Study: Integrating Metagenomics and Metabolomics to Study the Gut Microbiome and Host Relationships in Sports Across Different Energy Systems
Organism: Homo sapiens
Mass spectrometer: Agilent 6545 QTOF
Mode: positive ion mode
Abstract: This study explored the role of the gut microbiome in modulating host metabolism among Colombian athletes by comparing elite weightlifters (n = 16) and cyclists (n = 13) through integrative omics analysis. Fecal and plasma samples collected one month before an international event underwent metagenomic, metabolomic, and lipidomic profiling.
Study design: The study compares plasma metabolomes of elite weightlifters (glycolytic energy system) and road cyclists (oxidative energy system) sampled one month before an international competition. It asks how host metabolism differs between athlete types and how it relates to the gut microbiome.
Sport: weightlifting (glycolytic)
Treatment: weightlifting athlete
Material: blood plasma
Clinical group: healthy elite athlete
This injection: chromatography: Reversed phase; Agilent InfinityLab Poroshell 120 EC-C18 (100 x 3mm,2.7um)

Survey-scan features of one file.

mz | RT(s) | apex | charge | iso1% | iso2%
846.635 | 968 | 2.0e3 | - | - | -
801.621 | 968 | 1.7e3 | - | - | -
799.668 | 969 | 4.7e3 | - | - | -
772.687 | 969 | 1.6e3 | - | - | -
866.517 | 969 | 1.6e3 | - | - | -
794.734 | 969 | 1.5e3 | - | - | -
826.597 | 969 | 1.3e3 | - | - | -
407.389 | 970 | 5.2e3 | - | - | -
815.696 | 970 | 2.9e3 | - | - | -
207.175 | 970 | 2.2e3 | - | - | -
886.517 | 970 | 1.8e3 | - | - | -
612.470 | 971 | 5.2e3 | - | - | -
423.384 | 971 | 3.6e3 | - | - | -
736.575 | 971 | 2.0e3 | - | - | -
612.498 | 971 | 1.7e3 | - | - | -
769.501 | 971 | 1.7e3 | - | - | -
698.659 | 972 | 2.0e3 | - | - | -
633.467 | 972 | 1.8e3 | - | - | -
874.556 | 972 | 1.4e3 | - | - | -
535.399 | 973 | 5.1e3 | - | - | -
645.467 | 973 | 3.2e3 | 2 | 68 | -
591.431 | 974 | 3.1e3 | - | - | -
111.117 | 974 | 1.6e3 | - | - | -
299.259 | 975 | 7.4e3 | - | - | -
558.473 | 975 | 7.0e3 | - | - | -
568.444 | 975 | 5.5e3 | 1 | 43 | -
263.237 | 975 | 5.3e3 | - | - | -
800.614 | 975 | 3.0e3 | - | - | -
123.117 | 975 | 2.6e3 | - | - | -
81.070 | 975 | 1.8e3 | - | - | -
403.358 | 975 | 1.8e3 | - | - | -
898.612 | 975 | 1.7e3 | - | - | -
159.066 | 976 | 7.7e3 | - | - | -
623.454 | 976 | 5.5e3 | 2 | 81 | -
678.562 | 976 | 2.3e3 | - | - | -
799.636 | 976 | 2.2e3 | - | - | -
689.523 | 976 | 1.9e3 | - | - | -
777.585 | 976 | 1.8e3 | - | - | -
590.452 | 977 | 3.3e3 | - | - | -
773.652 | 977 | 3.1e3 | - | - | -
613.445 | 977 | 1.9e3 | - | - | -
265.253 | 977 | 1.6e3 | - | - | -
933.510 | 977 | 1.4e3 | - | - | -
495.405 | 978 | 6.8e3 | - | - | -
309.280 | 978 | 4.4e3 | - | - | -
666.640 | 978 | 4.2e3 | - | - | -
477.394 | 978 | 3.4e3 | - | - | -
541.448 | 978 | 3.1e3 | - | - | -
150.027 | 978 | 2.4e3 | - | - | -
751.549 | 978 | 2.3e3 | - | - | -
758.265 | 978 | 2.0e3 | - | - | -
551.468 | 978 | 1.7e3 | - | - | -
826.483 | 978 | 1.2e3 | - | - | -
774.634 | 979 | 3.1e3 | - | - | -
741.559 | 979 | 1.9e3 | - | - | -
732.679 | 979 | 1.9e3 | - | - | -
899.498 | 979 | 1.7e3 | - | - | -
149.059 | 979 | 1.5e3 | - | - | -
284.295 | 980 | 7.2e3 | - | - | -
658.524 | 980 | 2.7e3 | - | - | -
764.591 | 980 | 2.5e3 | - | - | -
754.579 | 980 | 2.5e3 | - | - | -
570.915 | 980 | 2.3e3 | - | - | -
419.349 | 980 | 2.3e3 | - | - | -
823.602 | 980 | 2.1e3 | - | - | -
62.930 | 980 | 2.1e3 | - | - | -
540.447 | 980 | 2.0e3 | - | - | -
922.471 | 980 | 1.6e3 | - | - | -
677.560 | 981 | 5.1e3 | - | - | -
642.631 | 981 | 4.6e3 | 1 | 45 | -
734.617 | 981 | 2.7e3 | - | - | -
719.575 | 981 | 2.3e3 | - | - | -
819.573 | 981 | 2.0e3 | - | - | -
770.512 | 981 | 1.9e3 | - | - | -
744.705 | 981 | 1.8e3 | - | - | -
818.644 | 981 | 1.8e3 | - | - | -
719.537 | 981 | 1.7e3 | - | - | -
914.677 | 981 | 1.5e3 | - | - | -
750.544 | 982 | 5.2e3 | - | - | -
197.190 | 982 | 5.1e3 | - | - | -
898.459 | 982 | 2.2e3 | - | - | -
667.644 | 982 | 2.0e3 | - | - | -
422.304 | 982 | 1.9e3 | - | - | -
628.514 | 982 | 1.9e3 | - | - | -
791.625 | 982 | 1.6e3 | - | - | -
837.669 | 982 | 1.5e3 | - | - | -
480.390 | 983 | 6.7e3 | - | - | -
840.639 | 983 | 2.1e3 | - | - | -
758.316 | 983 | 2.0e3 | - | - | -
721.558 | 983 | 1.7e3 | - | - | -
1096.794 | 984 | 4.6e3 | - | - | -
119.086 | 984 | 1.9e3 | - | - | -
721.593 | 984 | 1.8e3 | - | - | -
177.112 | 984 | 1.8e3 | - | - | -
801.616 | 984 | 1.6e3 | - | - | -
825.619 | 984 | 1.6e3 | - | - | -
742.619 | 985 | 3.0e3 | - | - | -
558.467 | 985 | 3.0e3 | - | - | -
369.429 | 985 | 2.0e3 | - | - | -
619.490 | 985 | 1.9e3 | - | - | -
832.693 | 985 | 1.9e3 | - | - | -
372.295 | 985 | 1.7e3 | - | - | -
796.736 | 985 | 1.6e3 | - | - | -
1052.767 | 986 | 3.9e3 | - | - | -
835.660 | 986 | 3.1e3 | - | - | -
743.611 | 986 | 2.2e3 | - | - | -
436.365 | 987 | 7.2e3 | - | - | -
526.887 | 987 | 3.1e3 | - | - | -
816.700 | 987 | 2.2e3 | - | - | -
758.363 | 987 | 2.2e3 | - | - | -
850.252 | 988 | 5.4e3 | 1 | 70 | -
723.510 | 988 | 3.9e3 | - | - | -
753.563 | 988 | 3.0e3 | 1 | 74 | -
933.510 | 988 | 1.7e3 | - | - | -
732.661 | 989 | 2.3e3 | - | - | -
399.251 | 989 | 2.2e3 | - | - | -
930.489 | 989 | 1.8e3 | - | - | -
543.430 | 989 | 1.6e3 | - | - | -
1008.741 | 990 | 3.8e3 | - | - | -
319.300 | 990 | 3.2e3 | - | - | -
889.808 | 990 | 2.1e3 | - | - | -
669.496 | 990 | 1.9e3 | - | - | -
495.405 | 991 | 7.6e3 | - | - | -
517.387 | 991 | 5.5e3 | - | - | -
452.395 | 991 | 3.7e3 | - | - | -
549.452 | 991 | 3.3e3 | - | - | -
85.102 | 991 | 2.6e3 | - | - | -
631.434 | 991 | 2.2e3 | - | - | -
567.463 | 991 | 2.0e3 | - | - | -
107.086 | 991 | 2.0e3 | - | - | -
768.699 | 991 | 1.7e3 | - | - | -
618.480 | 992 | 5.8e3 | - | - | -
491.375 | 992 | 5.5e3 | 2 | 47 | -
441.299 | 992 | 5.4e3 | - | - | -
295.227 | 992 | 5.3e3 | - | - | -
267.269 | 992 | 5.1e3 | - | - | -
828.607 | 992 | 4.8e3 | 1 | 62 | -
964.715 | 992 | 4.7e3 | - | - | -
589.445 | 992 | 4.1e3 | - | - | -
359.317 | 992 | 3.8e3 | - | - | -
543.403 | 992 | 3.3e3 | - | - | -
123.117 | 992 | 3.2e3 | - | - | -
271.320 | 992 | 2.8e3 | - | - | -
635.484 | 992 | 2.8e3 | - | - | -
613.446 | 992 | 2.7e3 | - | - | -
826.565 | 992 | 2.7e3 | - | - | -
742.537 | 992 | 2.6e3 | - | - | -
105.070 | 992 | 2.5e3 | - | - | -
458.349 | 992 | 2.4e3 | - | - | -
545.418 | 992 | 2.3e3 | - | - | -
457.351 | 992 | 2.1e3 | - | - | -
546.422 | 992 | 1.8e3 | - | - | -
682.510 | 992 | 1.7e3 | - | - | -
533.456 | 993 | 2.5e3 | - | - | -
992.740 | 993 | 2.0e3 | - | - | -
850.609 | 993 | 2.0e3 | - | - | -
587.455 | 993 | 1.7e3 | - | - | -
547.520 | 994 | 5.1e3 | - | - | -
748.530 | 994 | 4.5e3 | - | - | -
836.672 | 994 | 3.1e3 | - | - | -
920.690 | 995 | 5.2e3 | 1 | 44 | -
615.516 | 995 | 2.5e3 | - | - | -
637.502 | 995 | 2.3e3 | - | - | -
561.414 | 995 | 2.1e3 | - | - | -
721.560 | 995 | 2.1e3 | - | - | -
283.263 | 995 | 1.7e3 | - | - | -
505.426 | 996 | 7.5e3 | 1 | 27 | -
728.578 | 996 | 5.1e3 | - | - | -
184.088 | 996 | 3.2e3 | - | - | -
628.512 | 996 | 2.7e3 | - | - | -
675.512 | 996 | 1.6e3 | - | - | -
752.608 | 996 | 1.4e3 | - | - | -
685.204 | 997 | 5.5e3 | - | - | -
304.227 | 997 | 4.3e3 | - | - | -
210.186 | 997 | 4.0e3 | - | - | -
360.290 | 997 | 3.9e3 | - | - | -
429.089 | 997 | 3.2e3 | - | - | -
758.312 | 997 | 1.7e3 | - | - | -
825.656 | 997 | 1.7e3 | - | - | -
684.203 | 998 | 7.3e3 | - | - | -
876.665 | 998 | 6.8e3 | 1 | 50 | -
692.621 | 998 | 3.4e3 | - | - | -
768.494 | 998 | 2.4e3 | - | - | -
756.631 | 998 | 2.2e3 | - | - | -
809.647 | 999 | 7.7e3 | - | - | -
747.607 | 999 | 6.1e3 | - | - | -
553.391 | 999 | 4.5e3 | - | - | -
758.272 | 999 | 2.5e3 | - | - | -
800.655 | 999 | 1.9e3 | - | - | -
425.306 | 1000 | 7.4e3 | - | - | -
824.637 | 1000 | 2.7e3 | - | - | -
859.599 | 1000 | 2.0e3 | - | - | -
127.076 | 1000 | 1.7e3 | - | - | -
543.431 | 1000 | 1.7e3 | - | - | -
778.695 | 1000 | 1.6e3 | - | - | -
121.028 | 1001 | 3.0e3 | - | - | -
800.670 | 1001 | 2.7e3 | - | - | -
85.101 | 1001 | 2.1e3 | - | - | -
822.757 | 1001 | 2.1e3 | - | - | -
768.709 | 1001 | 2.1e3 | - | - | -
